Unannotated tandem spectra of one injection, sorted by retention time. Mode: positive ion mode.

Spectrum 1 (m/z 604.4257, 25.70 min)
(265.9634,2)
(604.4247,100)

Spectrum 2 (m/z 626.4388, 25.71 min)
(626.4376,100)

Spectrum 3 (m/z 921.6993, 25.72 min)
(639.4437,1)
(921.7006,100)

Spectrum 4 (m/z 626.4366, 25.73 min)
(309.2809,1)
(626.4376,100)

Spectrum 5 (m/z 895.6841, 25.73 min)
(226.9522,1)
(895.6852,100)

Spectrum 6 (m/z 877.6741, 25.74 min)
(877.6752,100)

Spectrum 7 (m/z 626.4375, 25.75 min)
(309.2795,1)
(626.4368,100)

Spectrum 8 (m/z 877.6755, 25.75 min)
(877.6736,100)

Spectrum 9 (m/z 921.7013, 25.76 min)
(639.4459,1)
(921.7003,100)

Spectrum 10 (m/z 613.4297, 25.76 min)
(309.2787,2)
(613.4296,100)

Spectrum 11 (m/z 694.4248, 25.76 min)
(626.4366,100)
(626.9382,77)
(627.4420,29)
(627.9413,8)

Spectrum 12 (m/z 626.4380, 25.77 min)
(309.2800,1)
(626.4370,100)

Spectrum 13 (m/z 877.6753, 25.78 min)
(877.6736,100)

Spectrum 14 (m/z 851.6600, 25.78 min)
(129.9873,2)
(226.9509,2)
(265.9616,6)
(626.4362,5)
(626.9382,4)
(627.4390,2)
(851.6581,100)

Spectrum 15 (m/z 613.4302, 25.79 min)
(613.4288,100)

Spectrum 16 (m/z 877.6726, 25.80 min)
(877.6744,100)

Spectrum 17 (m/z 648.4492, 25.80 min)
(70.0650,1)
(115.0865,1)
(309.2793,1)
(613.4285,2)
(613.9327,2)
(614.4316,1)
(648.4501,100)

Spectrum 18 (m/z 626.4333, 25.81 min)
(626.4365,100)

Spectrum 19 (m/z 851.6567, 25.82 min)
(90.9763,2)
(226.9513,4)
(265.9632,2)
(626.4365,2)
(626.9362,2)
(648.4483,3)
(648.9528,2)
(649.4527,1)
(851.6578,100)

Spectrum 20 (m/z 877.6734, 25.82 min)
(877.6727,100)

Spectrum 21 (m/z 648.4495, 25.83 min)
(70.0653,1)
(115.0867,1)
(309.2796,2)
(613.4268,1)
(648.4498,100)

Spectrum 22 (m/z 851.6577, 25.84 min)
(90.9769,2)
(226.9512,7)
(265.9638,3)
(626.9384,2)
(648.4501,12)
(648.9506,9)
(649.4545,3)
(851.6579,100)

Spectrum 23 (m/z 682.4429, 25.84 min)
(613.4265,3)
(613.9297,3)
(626.9395,2)
(648.4489,100)
(648.9509,75)
(649.4523,33)
(649.9547,9)

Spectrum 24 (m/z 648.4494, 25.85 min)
(309.2796,2)
(310.2829,1)
(648.4500,100)

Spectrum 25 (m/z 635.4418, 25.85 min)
(226.9514,3)
(309.2788,1)
(633.4487,1)
(635.4418,100)

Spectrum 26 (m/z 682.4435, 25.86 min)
(613.4296,3)
(648.4496,100)
(648.9509,81)
(649.4529,32)
(649.9538,12)
(650.4568,3)

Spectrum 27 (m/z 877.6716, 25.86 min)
(265.9630,1)
(304.9738,1)
(648.4518,1)
(648.9516,1)
(877.6740,100)

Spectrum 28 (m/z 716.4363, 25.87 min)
(648.4500,100)
(648.9512,78)
(649.4521,34)
(649.9544,9)
(650.4552,2)

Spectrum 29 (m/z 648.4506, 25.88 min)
(70.0651,1)
(309.2796,2)
(310.2835,1)
(648.4498,100)

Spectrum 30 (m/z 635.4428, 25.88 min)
(226.9520,2)
(283.2635,1)
(309.2788,1)
(633.4492,1)
(635.4418,100)

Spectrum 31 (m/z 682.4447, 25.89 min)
(648.4504,100)
(648.9520,80)
(649.4538,33)
(649.9554,9)
(650.4589,2)

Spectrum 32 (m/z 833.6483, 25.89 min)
(648.4521,6)
(648.9534,3)
(831.5936,3)
(833.6478,100)

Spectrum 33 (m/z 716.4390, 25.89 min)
(648.4500,100)
(648.9514,74)
(649.4537,29)
(649.9544,9)

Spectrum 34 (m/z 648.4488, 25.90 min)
(70.0649,1)
(309.2787,2)
(310.2832,1)
(648.4498,100)

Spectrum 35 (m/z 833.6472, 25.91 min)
(648.4468,3)
(831.5900,2)
(833.6471,100)

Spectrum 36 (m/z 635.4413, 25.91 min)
(115.0866,1)
(226.9526,2)
(283.2638,1)
(309.2800,1)
(633.4501,3)
(635.4420,100)

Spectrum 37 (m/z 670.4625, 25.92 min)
(309.2809,2)
(635.4406,12)
(635.9451,10)
(636.4457,3)
(636.9448,2)
(670.4630,100)

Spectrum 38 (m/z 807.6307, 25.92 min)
(226.9512,3)
(635.4433,9)
(635.9482,5)
(636.4473,4)
(648.4496,5)
(648.9540,5)
(649.4534,6)
(649.9567,4)
(670.4640,12)
(670.9647,8)
(671.4657,4)
(807.6316,100)

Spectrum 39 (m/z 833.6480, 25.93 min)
(648.4500,1)
(801.5331,1)
(802.0333,1)
(831.5910,1)
(833.6474,100)

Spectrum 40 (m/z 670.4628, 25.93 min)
(265.9641,1)
(309.2796,2)
(310.2830,1)
(635.4407,4)
(635.9448,2)
(636.4449,1)
(670.4630,100)

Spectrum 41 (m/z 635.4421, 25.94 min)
(226.9517,1)
(633.4457,3)
(635.4420,100)

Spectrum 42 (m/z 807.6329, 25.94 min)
(635.4405,5)
(635.9453,3)
(648.4511,2)
(648.9478,3)
(649.4515,3)
(670.4628,14)
(670.9656,12)
(671.4630,5)
(805.5794,5)
(807.6329,100)

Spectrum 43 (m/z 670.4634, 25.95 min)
(309.2788,3)
(310.2831,1)
(635.4421,1)
(635.9420,1)
(670.4631,100)

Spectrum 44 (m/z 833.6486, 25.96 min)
(801.5338,2)
(802.0351,1)
(802.5368,1)
(831.5917,1)
(833.6477,100)

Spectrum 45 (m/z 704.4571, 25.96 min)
(635.4406,4)
(635.9438,2)
(648.4502,3)
(648.9506,3)
(670.4635,100)
(670.9646,86)
(671.4664,34)
(671.9677,12)
(672.4677,3)

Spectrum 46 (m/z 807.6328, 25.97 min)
(670.4625,49)
(670.9643,39)
(671.4652,16)
(671.9695,4)
(805.5801,39)
(807.6315,100)

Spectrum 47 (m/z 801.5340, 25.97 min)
(307.2634,2)
(309.2776,2)
(648.4496,4)
(648.9496,3)
(670.4603,4)
(801.5335,100)

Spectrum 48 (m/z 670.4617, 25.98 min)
(309.2793,4)
(310.2830,1)
(670.4626,100)

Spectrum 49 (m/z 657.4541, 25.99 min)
(283.2634,1)
(309.2788,1)
(655.4589,7)
(657.4549,100)

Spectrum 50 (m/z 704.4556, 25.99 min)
(670.4630,100)
(670.9647,77)
(671.4657,32)
(671.9672,10)
(672.4701,3)

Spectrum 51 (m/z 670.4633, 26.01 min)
(309.2796,4)
(310.2825,1)
(670.4622,100)

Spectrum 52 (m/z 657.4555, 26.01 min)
(283.2632,1)
(309.2792,2)
(655.4573,4)
(657.4546,100)

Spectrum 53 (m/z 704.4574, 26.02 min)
(670.4631,100)
(670.9643,82)
(671.4655,30)
(671.9689,11)

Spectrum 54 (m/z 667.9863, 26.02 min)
(69.0695,3)
(83.0855,4)
(97.1012,2)
(247.2410,3)
(265.2528,4)
(271.1524,3)
(309.2792,100)
(310.2824,18)
(311.2850,3)

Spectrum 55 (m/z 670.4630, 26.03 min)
(309.2794,4)
(310.2832,1)
(670.4627,100)

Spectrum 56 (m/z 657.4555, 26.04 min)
(283.2639,1)
(284.2687,1)
(309.2782,2)
(655.4575,2)
(657.4554,100)

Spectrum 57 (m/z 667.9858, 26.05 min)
(69.0702,4)
(95.0861,4)
(271.1520,5)
(309.2794,100)
(310.2829,22)

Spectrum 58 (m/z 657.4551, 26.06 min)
(283.2640,1)
(309.2781,2)
(655.4562,1)
(657.4556,100)

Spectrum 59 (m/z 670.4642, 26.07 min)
(309.2794,3)
(310.2824,1)
(670.4633,100)

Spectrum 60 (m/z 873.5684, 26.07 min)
(523.3251,4)
(563.3163,3)
(805.5808,100)
(806.5837,56)
(807.5881,16)
(808.5895,2)
(827.5629,2)

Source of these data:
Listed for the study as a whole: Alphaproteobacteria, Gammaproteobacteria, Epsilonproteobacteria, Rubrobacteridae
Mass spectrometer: maXis
Method: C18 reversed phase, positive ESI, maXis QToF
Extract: acetone extract of biomass
Material: bacterial cells
Study: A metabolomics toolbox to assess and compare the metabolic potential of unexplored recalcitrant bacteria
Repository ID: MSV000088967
